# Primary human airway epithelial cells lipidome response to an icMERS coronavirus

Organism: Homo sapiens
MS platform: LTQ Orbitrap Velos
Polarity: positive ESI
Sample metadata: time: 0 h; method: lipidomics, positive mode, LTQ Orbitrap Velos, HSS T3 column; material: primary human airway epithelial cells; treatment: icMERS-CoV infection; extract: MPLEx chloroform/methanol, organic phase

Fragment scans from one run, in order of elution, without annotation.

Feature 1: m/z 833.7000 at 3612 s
peaks = {815.842: 0.12, 774.823: 0.05, 746.735: 0.01, 664.657: 0.06, 186.066: 0.11, 185.077: 0.24, 184.106: 1.00, 170.128: 0.01}

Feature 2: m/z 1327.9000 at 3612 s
peaks = {1280.490: 0.02, 975.921: 0.02, 960.681: 0.02, 855.148: 0.02, 666.983: 0.06, 665.725: 0.47, 664.686: 1.00, 663.535: 0.55, 610.818: 0.03, 609.467: 0.12, 608.571: 0.51, 607.623: 0.22, 553.503: 0.11, 552.492: 0.27, 551.540: 0.25, 497.444: 0.11, 496.430: 0.39, 495.455: 0.17, 441.300: 0.02, 439.349: 0.07, 384.276: 0.04, 327.209: 0.02}

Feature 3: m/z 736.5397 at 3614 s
peaks = {623.802: 0.04, 607.396: 0.11, 552.312: 0.06, 551.327: 0.53, 550.584: 0.04, 496.249: 0.10, 495.265: 0.33, 415.005: 0.04, 383.020: 0.04, 292.300: 0.46, 266.284: 1.00, 256.038: 0.04, 227.268: 0.04, 188.109: 0.04, 186.079: 0.05, 185.077: 0.17, 184.073: 0.69, 165.828: 0.03, 136.995: 0.04, 125.913: 0.03}

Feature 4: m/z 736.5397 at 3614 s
peaks = {718.824: 0.02, 718.057: 0.01, 701.684: 0.02, 664.647: 0.31, 663.548: 1.00, 612.573: 0.02, 607.611: 0.05, 595.643: 0.01, 266.311: 0.08, 185.101: 0.03, 184.122: 0.07}

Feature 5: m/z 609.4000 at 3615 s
peaks = {607.459: 0.04, 559.304: 0.02, 553.334: 0.15, 551.310: 0.05, 516.974: 0.03, 501.203: 0.03, 497.271: 1.00, 496.269: 0.48, 495.263: 0.06, 491.563: 0.03, 448.045: 0.03, 441.208: 0.28, 440.207: 0.26, 439.193: 0.06, 398.034: 0.03, 385.144: 0.05, 384.148: 0.05, 365.746: 0.02, 342.139: 0.03, 274.832: 0.02, 211.202: 0.02, 154.081: 0.03}

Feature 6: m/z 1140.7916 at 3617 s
peaks = {1123.263: 0.14, 979.003: 1.00, 890.815: 0.11, 820.940: 0.16, 780.550: 0.08, 654.790: 0.48, 608.379: 0.10, 604.829: 0.06, 463.825: 0.04, 251.194: 0.08}

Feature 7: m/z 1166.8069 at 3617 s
peaks = {1149.073: 0.54, 1131.092: 0.26, 1091.547: 0.22, 1005.015: 1.00, 986.948: 0.21, 951.063: 0.15, 946.956: 0.13, 842.964: 0.29, 807.128: 0.17, 734.843: 0.24, 680.832: 0.78, 662.902: 0.07, 622.822: 0.10, 604.664: 0.43, 576.457: 0.26, 558.671: 0.11}

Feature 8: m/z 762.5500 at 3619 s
peaks = {663.453: 0.08, 607.390: 0.13, 551.327: 0.07, 495.264: 0.02, 292.299: 0.01, 186.078: 0.02, 185.077: 0.07, 184.073: 0.74, 100.112: 1.00}

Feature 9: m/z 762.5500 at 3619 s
peaks = {664.415: 0.03, 663.546: 1.00, 638.693: 0.03, 621.730: 0.01, 607.500: 0.10, 577.712: 0.08, 292.287: 0.01, 185.026: 0.04, 184.041: 0.27}

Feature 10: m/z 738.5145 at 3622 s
peaks = {712.851: 0.03, 650.798: 0.03, 608.386: 0.06, 552.330: 0.45, 551.325: 0.15, 496.268: 1.00, 495.265: 0.51, 440.206: 0.18, 439.201: 0.18, 389.056: 0.03, 378.342: 0.03, 370.404: 0.36, 294.288: 0.04, 268.290: 0.10, 267.287: 0.14, 266.284: 0.14, 264.269: 0.11, 164.008: 0.11, 120.966: 0.16, 115.104: 0.03, 109.102: 0.04, 107.084: 0.03}

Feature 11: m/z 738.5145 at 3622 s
peaks = {721.717: 0.02, 696.629: 0.16, 695.607: 0.03, 666.698: 0.01, 665.540: 0.06, 664.602: 1.00, 663.833: 0.15, 608.654: 0.09, 576.762: 0.01, 558.724: 0.01, 400.299: 0.01, 370.454: 0.12, 268.327: 0.01, 267.295: 0.02, 266.277: 0.02, 264.311: 0.01}

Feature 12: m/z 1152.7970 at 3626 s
peaks = {1135.002: 1.00, 1095.262: 0.15, 1092.904: 0.19, 1081.206: 0.12, 1065.340: 0.09, 1035.839: 0.21, 991.156: 0.08, 932.141: 0.19, 914.828: 0.07, 853.925: 0.25, 836.506: 0.26, 829.071: 0.20, 826.795: 0.08, 797.814: 0.19, 790.679: 0.52, 788.988: 0.20, 762.514: 0.17, 648.766: 0.11, 582.226: 0.18, 533.408: 0.16, 494.382: 0.10}
